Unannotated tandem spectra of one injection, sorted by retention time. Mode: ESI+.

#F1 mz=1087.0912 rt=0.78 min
922.008:100.0;
923.012:27.2;
166.085:13.7;
924.014:9.9;
120.079:3.9

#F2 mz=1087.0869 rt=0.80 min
922.010:100.0;
923.013:28.0;
166.086:13.5;
924.031:4.8;
120.081:4.5

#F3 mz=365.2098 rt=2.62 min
185.164:100.0;
213.158:63.6;
262.139:30.8;
147.110:28.4;
141.102:26.7;
157.096:25.9;
130.085:24.2;
365.212:23.5;
186.169:22.9;
333.170:22.2;
129.103:21.0;
185.091:20.1;
300.191:20.1;
356.204:13.3;
110.071:10.7;
284.125:10.3;
356.700:9.4;
250.124:9.2;
169.098:8.9;
148.119:8.6;
226.120:8.3;
180.114:8.0;
214.165:7.9;
158.100:7.8;
357.205:7.7;
259.132:7.5;
237.131:7.2;
139.088:7.2;
238.116:7.0;
285.123:6.7;
201.122:5.5;
245.108:5.4

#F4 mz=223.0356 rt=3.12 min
223.035:100.0;
207.004:79.1;
208.012:46.3;
118.068:7.6;
150.036:7.3

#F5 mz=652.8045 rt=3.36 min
652.803:100.0;
129.102:41.3;
226.113:15.8;
213.085:13.1;
544.204:10.0;
258.147:9.1;
147.112:8.7;
344.121:8.5;
277.158:8.1;
589.305:7.6;
651.289:7.6;
241.086:7.1;
585.244:7.1;
244.126:6.9;
130.085:6.6;
276.159:6.6;
545.196:6.4;
500.261:6.3;
634.825:5.9;
415.161:5.6;
416.175:5.6;
209.091:5.5

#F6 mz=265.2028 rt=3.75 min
265.203:100.0;
244.179:45.2;
198.156:14.1;
235.173:14.1;
207.160:8.2;
214.169:7.7;
206.172:7.5;
236.182:6.7;
256.196:5.7;
213.160:3.6;
147.115:3.6;
145.098:3.5;
205.164:3.1

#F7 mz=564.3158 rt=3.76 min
129.102:100.0;
564.316:60.3;
492.290:29.0;
344.124:28.9;
213.086:28.5;
243.137:26.3;
244.130:25.5;
240.134:22.4;
226.119:20.9;
409.207:20.4;
410.210:19.5;
136.069:19.4;
555.764:17.3;
175.082:16.6;
247.075:16.6;
104.053:16.1;
492.787:16.1;
241.134:15.5;
258.146:15.5;
130.104:14.8;
412.183:14.8;
547.331:13.9;
555.303:13.9

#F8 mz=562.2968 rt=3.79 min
129.101:100.0;
213.088:40.1;
262.136:28.9;
219.078:26.2;
130.086:25.6;
240.134:23.2;
215.140:22.7;
226.119:22.7;
258.157:22.4;
185.091:21.5;
492.289:21.2;
492.790:19.7;
344.123:19.0;
179.120:18.7;
547.324:17.2;
244.126:16.9;
209.093:16.1;
241.137:15.5;
323.167:15.2;
227.066:14.9;
409.201:14.3;
203.090:13.5;
559.599:13.4;
147.111:12.8;
197.129:12.6;
120.084:12.3;
560.297:12.3;
369.191:12.0

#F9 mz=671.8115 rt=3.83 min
671.813:100.0;
549.745:13.5;
110.071:12.7;
235.117:9.4;
550.242:9.1;
257.139:8.9;
600.272:7.5;
285.133:7.2;
629.296:7.0;
217.137:7.0;
147.082:6.4;
441.699:6.3;
400.158:6.1;
490.225:6.1;
397.678:5.5;
669.672:5.5;
489.729:5.5;
219.120:5.1;
218.113:5.0;
610.277:4.7;
477.258:4.7;
499.225:4.5;
362.165:4.2;
473.222:4.1

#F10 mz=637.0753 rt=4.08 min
637.074:100.0;
209.019:91.3;
208.012:82.8;
593.088:21.2;
262.046:21.0;
210.021:18.7;
222.027:11.8;
207.006:9.6;
594.096:9.5;
221.015:8.6;
211.015:8.3;
264.044:5.7

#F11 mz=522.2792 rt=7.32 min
184.073:100.0;
520.339:23.0;
124.998:9.1;
185.073:5.2;
337.274:5.0;
502.322:4.6;
504.267:3.3;
417.248:2.8;
106.047:2.7

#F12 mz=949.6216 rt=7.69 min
496.339:100.0;
184.072:36.0;
497.341:34.1;
498.342:11.9;
104.106:9.7;
518.317:6.6;
258.111:6.3;
478.322:6.3;
498.254:6.3;
459.246:3.1;
497.546:2.1

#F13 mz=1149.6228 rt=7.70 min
518.320:100.0;
1149.620:34.5;
459.249:34.5;
519.324:25.4;
104.106:20.4;
520.332:13.5;
460.251:9.4;
1014.667:6.6

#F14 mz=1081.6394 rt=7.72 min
518.320:100.0;
1081.646:27.7;
519.321:26.9;
1013.646:23.7;
104.106:15.5;
459.246:15.5;
1014.655:11.3;
520.330:5.0;
1015.660:4.5;
496.356:3.7;
933.544:3.7;
932.524:3.5;
586.302:3.4;
599.432:3.2

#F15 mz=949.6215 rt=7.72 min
496.338:100.0;
497.342:37.4;
184.072:29.2;
104.106:14.9;
498.346:10.6;
518.315:8.8;
478.329:3.7;
459.244:3.6;
185.077:3.4;
519.322:2.8;
105.107:2.6;
313.278:2.2;
480.356:2.2

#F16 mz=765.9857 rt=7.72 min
518.320:100.0;
459.247:62.1;
519.325:37.8;
104.107:24.4;
460.251:11.1;
763.477:7.6;
146.981:7.5;
520.326:4.6;
461.257:3.8;
105.115:3.4;
765.986:3.4;
762.982:3.2;
184.068:3.0;
313.272:2.9

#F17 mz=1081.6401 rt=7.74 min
518.322:100.0;
1013.652:33.6;
519.323:31.9;
1081.635:18.5;
459.247:16.4;
104.107:15.7;
1014.656:14.0;
1015.660:11.1;
520.327:6.0;
460.252:5.8;
271.176:5.2;
1016.674:5.0

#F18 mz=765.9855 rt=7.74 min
518.321:100.0;
459.248:55.2;
519.324:40.1;
104.107:15.8;
460.252:13.0;
146.981:6.9;
461.248:6.3;
520.328:6.3;
496.330:5.7;
763.469:4.0;
521.338:3.9;
628.301:3.5;
762.973:3.3

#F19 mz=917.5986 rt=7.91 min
482.355:100.0;
480.309:58.6;
483.358:53.5;
481.320:51.9;
438.298:38.4;
544.336:37.9;
339.291:28.6;
485.249:26.3;
545.343:25.1;
104.106:22.1;
874.268:18.8;
504.348:17.7

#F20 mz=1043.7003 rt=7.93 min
522.356:100.0;
1043.691:57.1;
184.072:54.5;
104.107:26.1;
523.358:24.9;
504.340:16.4;
544.336:14.6;
485.263:10.5;
185.078:8.2;
524.358:7.7;
105.109:6.9;
545.341:5.5;
1040.692:3.8

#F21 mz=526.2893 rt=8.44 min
184.073:100.0;
526.287:73.7;
524.367:41.5;
465.236:40.3;
167.978:26.5;
466.240:20.4;
185.076:11.4;
341.303:10.8;
125.000:6.5;
124.937:4.9;
186.073:4.4;
185.992:4.1

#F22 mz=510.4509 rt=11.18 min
510.452:100.0;
508.551:10.1;
144.104:4.3

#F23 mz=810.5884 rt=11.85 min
184.072:100.0;
200.952:11.9;
313.275:9.8;
810.586:7.3;
472.910:5.9;
461.213:5.5

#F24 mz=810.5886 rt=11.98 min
184.074:100.0;
339.288:17.6;
200.952:10.6;
146.989:7.7;
185.078:7.0;
623.506:6.5;
810.597:6.0;
808.559:5.6;
361.268:4.9

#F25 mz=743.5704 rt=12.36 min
184.074:100.0;
185.077:15.4;
195.000:12.4;
200.954:7.9;
540.885:7.4;
608.875:6.3;
472.892:5.8;
336.920:5.2

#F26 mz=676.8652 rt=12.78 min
663.455:100.0;
495.265:65.3;
184.073:50.3;
439.205:28.9;
551.327:21.2;
607.389:13.0;
664.454:11.0;
496.269:10.4;
200.954:10.0;
336.925:9.2;
404.908:5.8;
608.393:5.5;
383.141:5.2;
440.210:3.9;
540.900:3.6;
552.323:3.5

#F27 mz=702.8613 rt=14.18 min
184.073:100.0;
226.952:27.2;
430.913:10.9;
158.964:10.2;
185.074:7.1;
566.883:6.9;
362.925:5.6;
498.894:4.0;
124.996:3.3;
634.896:3.1;
363.933:3.0;
431.915:2.9;
294.941:2.5

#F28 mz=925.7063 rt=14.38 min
922.008:100.0;
923.006:55.2;
924.015:15.0;
450.848:6.1;
226.948:5.8;
789.976:5.2

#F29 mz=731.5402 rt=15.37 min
184.074:100.0;
731.539:14.1;
185.078:5.4;
124.995:4.6;
200.951:3.4;
729.507:3.3

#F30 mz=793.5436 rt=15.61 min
184.073:100.0;
725.566:32.5;
726.555:16.6;
146.981:13.4;
185.075:12.1;
791.540:11.8;
542.490:10.9;
791.579:9.6;
790.561:7.4;
778.534:6.4;
752.518:5.6;
666.496:5.6;
789.620:5.6

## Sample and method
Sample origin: Homo sapiens
Instrument: maXis
Run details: clinical group: cystic fibrosis; material: lung tissue; extract: ethyl acetate:methanol:water 2:2:1
Title: Cystic Fibrosis Human lung tissue
